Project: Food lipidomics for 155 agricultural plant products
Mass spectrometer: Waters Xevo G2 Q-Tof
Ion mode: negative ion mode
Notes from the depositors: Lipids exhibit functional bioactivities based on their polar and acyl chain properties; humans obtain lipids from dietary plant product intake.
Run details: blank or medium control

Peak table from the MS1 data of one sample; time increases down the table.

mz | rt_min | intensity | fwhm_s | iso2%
178.978 | 0.55 | 3.9e2 | 6 | -
124.053 | 0.55 | 1.1e2 | 2 | -
106.042 | 0.56 | 1.7e2 | 5 | -
341.046 | 0.56 | 3.0e2 | 2 | -
256.954 | 0.56 | 2.6e2 | 3 | -
205.933 | 0.56 | 1.6e2 | 2 | -
166.910 | 0.56 | 1.6e2 | 3 | -
184.949 | 0.57 | 1.6e2 | 3 | -
184.916 | 0.57 | 1.1e2 | 2 | -
252.999 | 0.57 | 3.3e2 | 4 | -
219.847 | 0.57 | 2.6e2 | 3 | -
146.936 | 0.57 | 1.1e2 | 2 | -
180.973 | 0.58 | 2.0e2 | 1 | -
109.039 | 0.58 | 3.4e2 | 3 | -
320.719 | 0.58 | 2.0e2 | 3 | -
106.042 | 0.58 | 1.1e2 | 2 | -
162.838 | 0.59 | 3.8e2 | 5 | -
299.005 | 0.59 | 2.1e2 | 2 | -
134.866 | 0.59 | 3.8e2 | 3 | -
141.869 | 0.60 | 3.8e2 | 5 | -
134.991 | 0.60 | 3.2e2 | 1 | -
256.956 | 0.61 | 2.5e2 | 1 | -
136.860 | 0.61 | 1.5e2 | 2 | -
341.047 | 0.61 | 2.8e2 | 2 | -
178.978 | 0.62 | 3.6e2 | 3 | -
189.854 | 0.62 | 3.4e2 | 2 | -
136.054 | 0.62 | 1.2e2 | 4 | -
322.717 | 0.62 | 3.9e2 | 1 | -
137.011 | 0.63 | 2.0e2 | 2 | -
134.992 | 0.63 | 1.5e2 | 1 | -
168.884 | 0.63 | 3.5e2 | 3 | -
276.737 | 0.63 | 2.7e2 | 2 | -
318.722 | 0.63 | 1.7e2 | 1 | -
228.980 | 0.63 | 1.7e2 | 1 | -
299.003 | 0.63 | 1.6e2 | 1 | -
216.880 | 0.63 | 9.8e1 | 2 | -
123.062 | 0.63 | 8.7e1 | 1 | -
134.987 | 0.65 | 1.6e2 | 2 | -
252.994 | 0.66 | 2.4e2 | 1 | -
109.041 | 0.66 | 3.3e2 | 2 | -
137.007 | 0.66 | 1.5e2 | 2 | -
206.974 | 0.66 | 3.7e2 | 3 | -
182.957 | 0.66 | 2.3e2 | 2 | -
126.881 | 0.66 | 1.0e2 | 1 | -
142.883 | 0.67 | 2.4e2 | 4 | -
164.833 | 0.67 | 1.3e2 | 2 | -
232.768 | 0.68 | 1.4e2 | 2 | -
341.048 | 0.68 | 3.6e2 | 1 | -
168.907 | 0.70 | 1.0e2 | 3 | -
160.845 | 0.70 | 3.3e2 | 6 | -
162.838 | 0.71 | 3.2e2 | 3 | -
216.880 | 0.71 | 2.4e2 | 3 | -
340.836 | 0.71 | 1.7e2 | 3 | -
256.954 | 0.71 | 1.8e2 | 4 | -
106.039 | 0.72 | 2.8e2 | 2 | -
174.948 | 0.72 | 2.6e2 | 2 | -
136.861 | 0.72 | 2.2e2 | 3 | -
205.941 | 0.72 | 1.2e2 | 2 | -
122.895 | 0.73 | 2.2e2 | 3 | -
146.935 | 0.73 | 1.4e2 | 1 | -
190.929 | 0.73 | 1.4e2 | 2 | -
214.876 | 0.73 | 1.2e2 | 2 | -
206.975 | 0.73 | 3.9e2 | 3 | -
189.858 | 0.73 | 3.6e2 | 3 | -
182.952 | 0.73 | 1.7e2 | 4 | -
137.009 | 0.74 | 4.0e2 | 3 | -
236.102 | 0.74 | 2.0e2 | 2 | -
102.953 | 0.75 | 2.8e2 | 2 | -
194.083 | 0.75 | 9.0e1 | 1 | -
168.887 | 0.75 | 3.0e2 | 6 | -
134.991 | 0.75 | 9.9e1 | 2 | -
125.874 | 0.76 | 1.2e2 | 1 | -
320.710 | 0.76 | 2.9e2 | 2 | -
174.957 | 0.77 | 2.2e2 | 1 | -
295.042 | 0.77 | 3.4e2 | 2 | -
168.907 | 0.77 | 1.7e2 | 2 | -
178.980 | 0.77 | 3.3e2 | 2 | -
146.938 | 0.77 | 2.7e2 | 2 | -
160.841 | 0.78 | 4.0e2 | 3 | -
141.868 | 0.78 | 3.4e2 | 5 | -
164.839 | 0.78 | 1.7e2 | 1 | -
341.046 | 0.78 | 2.9e2 | 4 | -
184.950 | 0.78 | 2.2e2 | 1 | -
276.742 | 0.78 | 1.4e2 | 3 | -
143.866 | 0.79 | 2.2e2 | 2 | -
132.868 | 0.80 | 3.6e2 | 4 | -
106.045 | 0.80 | 1.9e2 | 2 | -
136.909 | 0.80 | 1.2e2 | 1 | -
144.885 | 0.81 | 2.9e2 | 2 | -
189.857 | 0.81 | 3.4e2 | 3 | -
168.885 | 0.82 | 2.1e2 | 2 | -
256.961 | 0.82 | 2.6e2 | 2 | -
142.879 | 0.82 | 1.6e2 | 2 | -
136.862 | 0.82 | 2.6e2 | 2 | -
219.848 | 0.83 | 3.2e2 | 2 | -
170.880 | 0.83 | 1.6e2 | 2 | -
106.040 | 0.83 | 2.0e2 | 2 | -
107.022 | 0.84 | 1.4e2 | 2 | -
276.744 | 0.84 | 1.3e2 | 2 | -
318.717 | 0.85 | 1.5e2 | 3 | -
295.046 | 0.85 | 1.1e2 | 2 | -
141.869 | 0.86 | 3.6e2 | 2 | -
143.867 | 0.86 | 3.0e2 | 4 | -
102.948 | 0.86 | 2.2e2 | 5 | -
124.053 | 0.86 | 1.4e2 | 2 | -
182.954 | 0.87 | 1.8e2 | 2 | -
189.858 | 0.87 | 3.6e2 | 5 | -
341.053 | 0.87 | 1.7e2 | 2 | -
221.842 | 0.87 | 1.1e2 | 2 | -
252.998 | 0.87 | 3.2e2 | 2 | -
256.955 | 0.88 | 1.9e2 | 2 | -
322.713 | 0.88 | 2.7e2 | 3 | -
134.869 | 0.88 | 2.4e2 | 1 | -
324.716 | 0.88 | 1.4e2 | 2 | -
341.044 | 0.89 | 2.4e2 | 1 | -
182.922 | 0.89 | 3.8e2 | 3 | -
142.880 | 0.90 | 2.0e2 | 2 | -
144.884 | 0.91 | 2.2e2 | 2 | -
190.927 | 0.91 | 2.1e2 | 1 | -
137.007 | 0.91 | 1.5e2 | 2 | -
671.483 | 0.91 | 1.4e2 | 1 | -
265.141 | 0.92 | 3.0e2 | 2 | -
219.843 | 0.92 | 2.0e2 | 7 | -
261.892 | 0.92 | 1.9e2 | 2 | -
144.881 | 0.93 | 1.6e2 | 1 | -
324.710 | 0.93 | 8.6e1 | 2 | -
256.960 | 0.94 | 2.4e2 | 1 | -
143.866 | 0.94 | 3.4e2 | 2 | -
178.975 | 0.94 | 2.8e2 | 3 | -
190.928 | 0.94 | 1.6e2 | 2 | -
141.869 | 0.95 | 3.7e2 | 3 | -
164.839 | 0.95 | 1.3e2 | 2 | -
106.045 | 0.95 | 2.9e2 | 2 | -
206.975 | 0.95 | 2.6e2 | 2 | -
320.716 | 0.95 | 2.6e2 | 5 | -
240.070 | 0.95 | 1.2e2 | 1 | -
295.046 | 0.96 | 2.5e2 | 2 | -
134.868 | 0.96 | 3.5e2 | 3 | -
318.714 | 0.96 | 8.7e1 | 2 | -
180.927 | 0.98 | 4.0e2 | 1 | -
178.980 | 0.98 | 2.9e2 | 3 | -
142.882 | 0.98 | 1.9e2 | 2 | -
148.051 | 0.98 | 1.0e2 | 3 | -
252.994 | 0.98 | 2.6e2 | 2 | -
341.051 | 0.99 | 2.4e2 | 4 | -
146.938 | 0.99 | 3.2e2 | 1 | -
194.083 | 1.00 | 1.7e2 | 2 | -
167.878 | 1.00 | 1.4e2 | 2 | -
169.875 | 1.01 | 3.2e2 | 1 | -
168.892 | 1.01 | 2.5e2 | 2 | -
136.866 | 1.01 | 1.6e2 | 3 | -
162.839 | 1.01 | 2.7e2 | 3 | -
164.835 | 1.01 | 1.1e2 | 1 | -
146.938 | 1.02 | 2.3e2 | 1 | -
122.892 | 1.02 | 1.2e2 | 3 | -
168.887 | 1.03 | 3.8e2 | 2 | -
102.948 | 1.03 | 2.4e2 | 6 | -
123.058 | 1.03 | 2.3e2 | 2 | -
295.047 | 1.04 | 2.6e2 | 1 | -
318.718 | 1.04 | 2.0e2 | 5 | -
170.884 | 1.05 | 1.6e2 | 3 | -
341.055 | 1.05 | 2.8e2 | 4 | -
106.039 | 1.05 | 2.0e2 | 2 | -
184.949 | 1.05 | 1.9e2 | 1 | -
144.885 | 1.05 | 1.7e2 | 1 | -
322.713 | 1.06 | 3.4e2 | 3 | -
214.877 | 1.06 | 2.4e2 | 2 | -
168.882 | 1.06 | 2.4e2 | 2 | -
180.976 | 1.07 | 1.2e2 | 3 | -
253.000 | 1.08 | 4.0e2 | 2 | -
109.038 | 1.09 | 4.0e2 | 5 | -
206.973 | 1.09 | 3.2e2 | 6 | -
146.936 | 1.10 | 2.0e2 | 3 | -
186.875 | 1.11 | 1.4e2 | 2 | -
134.988 | 1.12 | 1.9e2 | 4 | -
203.938 | 1.12 | 1.0e2 | 3 | -
182.954 | 1.12 | 2.9e2 | 3 | -
324.711 | 1.12 | 1.9e2 | 1 | -
178.974 | 1.12 | 1.5e2 | 2 | -
194.078 | 1.13 | 3.9e2 | 2 | -
136.862 | 1.13 | 1.3e2 | 3 | -
256.955 | 1.13 | 2.4e2 | 3 | -
340.836 | 1.13 | 1.1e2 | 2 | -
214.876 | 1.14 | 2.3e2 | 2 | -
252.992 | 1.14 | 2.2e2 | 3 | -
309.083 | 1.14 | 1.2e2 | 2 | -
170.881 | 1.15 | 1.4e2 | 2 | -
298.998 | 1.15 | 2.4e2 | 2 | -
106.041 | 1.15 | 1.8e2 | 4 | -
341.053 | 1.16 | 3.5e2 | 1 | -
102.948 | 1.16 | 2.1e2 | 3 | -
134.869 | 1.16 | 1.2e2 | 2 | -
205.936 | 1.16 | 2.4e2 | 1 | -
136.865 | 1.16 | 1.1e2 | 2 | -
189.859 | 1.17 | 3.5e2 | 3 | -
146.941 | 1.17 | 2.3e2 | 2 | -
168.889 | 1.17 | 2.6e2 | 3 | -
174.955 | 1.17 | 1.5e2 | 4 | -
102.950 | 1.18 | 2.2e2 | 4 | -
206.971 | 1.19 | 4.0e2 | 1 | -
252.996 | 1.19 | 2.9e2 | 1 | -
324.720 | 1.20 | 1.1e2 | 2 | -
134.867 | 1.20 | 3.4e2 | 3 | -
320.716 | 1.20 | 2.7e2 | 1 | -
160.846 | 1.21 | 3.7e2 | 1 | -
141.870 | 1.21 | 2.8e2 | 2 | -
136.908 | 1.21 | 1.5e2 | 2 | -
164.840 | 1.21 | 1.3e2 | 1 | -
322.717 | 1.22 | 3.6e2 | 2 | -
142.883 | 1.22 | 2.0e2 | 2 | -
106.040 | 1.22 | 1.3e2 | 2 | -
341.048 | 1.22 | 2.9e2 | 2 | -
189.860 | 1.22 | 2.5e2 | 3 | -
208.896 | 1.22 | 8.6e1 | 2 | -
127.051 | 1.23 | 3.4e2 | 2 | -
136.868 | 1.23 | 9.5e1 | 2 | -
228.980 | 1.23 | 1.1e2 | 4 | -
122.890 | 1.24 | 2.0e2 | 2 | -
391.029 | 1.24 | 1.0e2 | 2 | -
214.879 | 1.25 | 3.3e2 | 2 | -
303.941 | 1.25 | 1.3e2 | 1 | -
137.008 | 1.25 | 1.1e2 | 1 | -
203.936 | 1.25 | 3.1e2 | 2 | -
206.973 | 1.25 | 3.0e2 | 5 | -
143.863 | 1.25 | 1.9e2 | 2 | -
134.033 | 1.26 | 3.1e2 | 1 | -
144.881 | 1.26 | 1.7e2 | 7 | -
219.845 | 1.26 | 2.7e2 | 2 | -
142.886 | 1.27 | 1.9e2 | 2 | -
182.834 | 1.27 | 1.0e2 | 3 | -
341.043 | 1.27 | 4.0e2 | 1 | -
320.714 | 1.27 | 2.2e2 | 2 | -
107.025 | 1.27 | 1.6e2 | 2 | -
164.839 | 1.27 | 1.3e2 | 2 | -
126.881 | 1.27 | 1.2e2 | 3 | -
203.942 | 1.27 | 2.0e2 | 3 | -
187.858 | 1.28 | 3.9e2 | 3 | -
102.947 | 1.28 | 1.7e2 | 4 | -
671.462 | 1.28 | 1.4e2 | 4 | -
136.862 | 1.28 | 1.2e2 | 4 | -
109.038 | 1.29 | 3.6e2 | 3 | -
142.883 | 1.29 | 2.0e2 | 2 | -
143.862 | 1.30 | 3.2e2 | 2 | -
141.869 | 1.30 | 2.8e2 | 4 | -
295.039 | 1.30 | 2.3e2 | 3 | -
178.976 | 1.30 | 3.6e2 | 5 | -
137.008 | 1.30 | 1.5e2 | 2 | -
123.058 | 1.31 | 2.5e2 | 2 | -
320.717 | 1.31 | 2.8e2 | 5 | -
318.720 | 1.31 | 1.3e2 | 3 | -
144.884 | 1.32 | 1.6e2 | 1 | -
130.041 | 1.32 | 1.7e2 | 2 | -
102.948 | 1.33 | 1.3e2 | 2 | -
203.937 | 1.33 | 1.1e2 | 2 | -
195.904 | 1.34 | 1.0e2 | 1 | -
142.880 | 1.34 | 1.3e2 | 2 | -
341.049 | 1.35 | 2.1e2 | 3 | -
219.846 | 1.35 | 2.2e2 | 3 | -
141.867 | 1.36 | 3.2e2 | 4 | -
122.895 | 1.36 | 1.2e2 | 4 | -
162.841 | 1.37 | 3.9e2 | 7 | -
146.940 | 1.37 | 1.8e2 | 1 | -
295.043 | 1.37 | 1.6e2 | 3 | -
136.866 | 1.37 | 1.8e2 | 2 | -
137.037 | 1.37 | 1.1e2 | 2 | -
137.013 | 1.37 | 3.7e2 | 2 | -
322.715 | 1.37 | 2.2e2 | 4 | -
164.835 | 1.37 | 1.8e2 | 1 | -
106.041 | 1.38 | 1.6e2 | 6 | -
324.710 | 1.38 | 1.5e2 | 3 | -
102.950 | 1.39 | 2.4e2 | 2 | -
184.948 | 1.39 | 2.4e2 | 1 | -
219.846 | 1.40 | 2.6e2 | 2 | -
166.907 | 1.40 | 1.0e2 | 2 | -
132.870 | 1.40 | 4.0e2 | 1 | -
341.062 | 1.40 | 3.1e2 | 2 | -
168.888 | 1.41 | 3.9e2 | 2 | -
168.904 | 1.41 | 1.6e2 | 2 | -
205.940 | 1.41 | 2.1e2 | 2 | -
134.865 | 1.43 | 3.4e2 | 4 | -
123.056 | 1.43 | 3.1e2 | 2 | -
182.924 | 1.44 | 3.4e2 | 3 | -
293.176 | 1.44 | 2.1e2 | 4 | -
142.880 | 1.44 | 2.0e2 | 3 | -
190.924 | 1.44 | 1.3e2 | 3 | -
206.975 | 1.44 | 2.7e2 | 3 | -
341.046 | 1.45 | 2.1e2 | 2 | -
164.832 | 1.45 | 1.2e2 | 2 | -
298.997 | 1.45 | 1.7e2 | 3 | -
142.884 | 1.45 | 1.4e2 | 2 | -
106.042 | 1.46 | 2.4e2 | 2 | -
214.885 | 1.46 | 1.6e2 | 4 | -
136.865 | 1.46 | 2.0e2 | 2 | -
168.886 | 1.47 | 2.7e2 | 2 | -
295.043 | 1.47 | 1.2e2 | 3 | -
189.860 | 1.47 | 3.1e2 | 7 | -
322.713 | 1.47 | 2.5e2 | 4 | -
144.882 | 1.48 | 1.7e2 | 5 | -
132.867 | 1.48 | 3.6e2 | 4 | -
162.837 | 1.49 | 3.9e2 | 1 | -
318.719 | 1.49 | 2.0e2 | 2 | -
142.883 | 1.50 | 1.7e2 | 1 | -
182.958 | 1.50 | 1.4e2 | 2 | -
206.970 | 1.50 | 3.8e2 | 2 | -
214.875 | 1.51 | 2.4e2 | 3 | -
137.009 | 1.51 | 2.4e2 | 1 | -
178.973 | 1.51 | 1.9e2 | 1 | -
184.953 | 1.52 | 1.6e2 | 2 | -
166.911 | 1.52 | 9.2e1 | 2 | -
142.883 | 1.53 | 1.7e2 | 1 | -
182.842 | 1.53 | 1.6e2 | 1 | -
276.747 | 1.53 | 1.2e2 | 2 | -
180.926 | 1.53 | 3.9e2 | 4 | -
253.004 | 1.53 | 2.5e2 | 2 | -
695.467 | 1.54 | 1.1e2 | 2 | -
667.076 | 1.54 | 8.9e1 | 1 | -
318.717 | 1.54 | 1.7e2 | 2 | -
170.878 | 1.55 | 1.6e2 | 2 | -
221.842 | 1.55 | 1.2e2 | 2 | -
671.457 | 1.55 | 1.1e2 | 2 | -
320.714 | 1.56 | 3.2e2 | 2 | -
146.938 | 1.56 | 1.7e2 | 4 | -
182.919 | 1.56 | 2.2e2 | 2 | -
136.860 | 1.56 | 1.6e2 | 1 | -
182.835 | 1.56 | 1.1e2 | 4 | -
141.869 | 1.56 | 3.7e2 | 2 | -
252.994 | 1.57 | 1.6e2 | 1 | -
184.945 | 1.57 | 1.4e2 | 2 | -
102.946 | 1.57 | 1.1e2 | 2 | -
341.049 | 1.58 | 2.8e2 | 7 | -
169.878 | 1.58 | 1.6e2 | 3 | -
143.866 | 1.58 | 1.7e2 | 2 | -
391.021 | 1.58 | 9.5e1 | 1 | -
182.835 | 1.58 | 1.1e2 | 4 | -
190.930 | 1.58 | 1.1e2 | 3 | -
124.893 | 1.59 | 2.5e2 | 2 | -
168.887 | 1.59 | 3.1e2 | 2 | -
214.877 | 1.59 | 2.6e2 | 3 | -
170.887 | 1.59 | 2.0e2 | 1 | -
178.979 | 1.60 | 2.0e2 | 3 | -
134.866 | 1.60 | 3.3e2 | 5 | -
214.882 | 1.61 | 2.4e2 | 5 | -
164.838 | 1.61 | 2.7e2 | 2 | -
667.055 | 1.61 | 2.4e2 | 2 | -
318.722 | 1.61 | 1.1e2 | 2 | -
206.970 | 1.62 | 3.4e2 | 2 | -
168.891 | 1.62 | 3.3e2 | 2 | -
276.745 | 1.62 | 1.8e2 | 3 | -
182.919 | 1.63 | 3.0e2 | 1 | -
142.879 | 1.63 | 1.6e2 | 2 | -
122.894 | 1.63 | 9.8e1 | 3 | -
106.040 | 1.63 | 1.6e2 | 1 | -
320.716 | 1.63 | 3.3e2 | 4 | -
288.750 | 1.63 | 1.0e2 | 1 | -
671.467 | 1.64 | 2.0e2 | 1 | -
182.924 | 1.64 | 2.6e2 | 2 | -
298.997 | 1.64 | 1.8e2 | 1 | -
322.715 | 1.65 | 3.2e2 | 2 | -
666.054 | 1.65 | 2.7e2 | 4 | -
132.868 | 1.65 | 2.6e2 | 3 | -
137.010 | 1.65 | 1.5e2 | 5 | -
142.884 | 1.66 | 8.8e1 | 2 | -
219.849 | 1.66 | 3.0e2 | 2 | -
216.878 | 1.66 | 1.2e2 | 2 | -
184.948 | 1.66 | 1.2e2 | 2 | -
666.068 | 1.66 | 3.8e2 | 2 | -
143.869 | 1.66 | 1.5e2 | 2 | -
102.949 | 1.67 | 2.0e2 | 2 | -
214.879 | 1.67 | 1.9e2 | 2 | -
132.864 | 1.67 | 1.7e2 | 1 | -
106.037 | 1.67 | 9.3e1 | 3 | -
299.002 | 1.68 | 1.6e2 | 2 | -
221.847 | 1.68 | 3.3e2 | 2 | -
203.943 | 1.68 | 2.1e2 | 1 | -
318.712 | 1.69 | 1.9e2 | 3 | -
168.907 | 1.69 | 1.3e2 | 2 | -
174.957 | 1.69 | 1.1e2 | 2 | -
210.945 | 1.69 | 2.5e2 | 3 | -
164.837 | 1.69 | 2.4e2 | 2 | -
144.879 | 1.69 | 1.4e2 | 3 | -
134.864 | 1.70 | 3.0e2 | 3 | -
142.882 | 1.70 | 1.6e2 | 1 | -
149.916 | 1.71 | 2.8e2 | 2 | -
189.858 | 1.71 | 3.3e2 | 3 | -
143.866 | 1.71 | 3.1e2 | 3 | -
136.862 | 1.72 | 1.4e2 | 2 | -
130.042 | 1.72 | 9.1e1 | 3 | -
320.722 | 1.72 | 1.6e2 | 2 | -
190.928 | 1.72 | 1.3e2 | 3 | -
210.948 | 1.73 | 3.1e2 | 2 | -
146.965 | 1.73 | 1.2e2 | 3 | -
107.026 | 1.73 | 1.5e2 | 2 | -
178.976 | 1.73 | 2.1e2 | 2 | -
134.037 | 1.74 | 1.4e2 | 3 | -
141.867 | 1.74 | 3.3e2 | 3 | -
320.716 | 1.74 | 2.7e2 | 1 | -
132.868 | 1.75 | 4.0e2 | 3 | -
219.844 | 1.75 | 2.6e2 | 2 | -
143.861 | 1.75 | 1.6e2 | 2 | -
322.713 | 1.75 | 2.2e2 | 4 | -
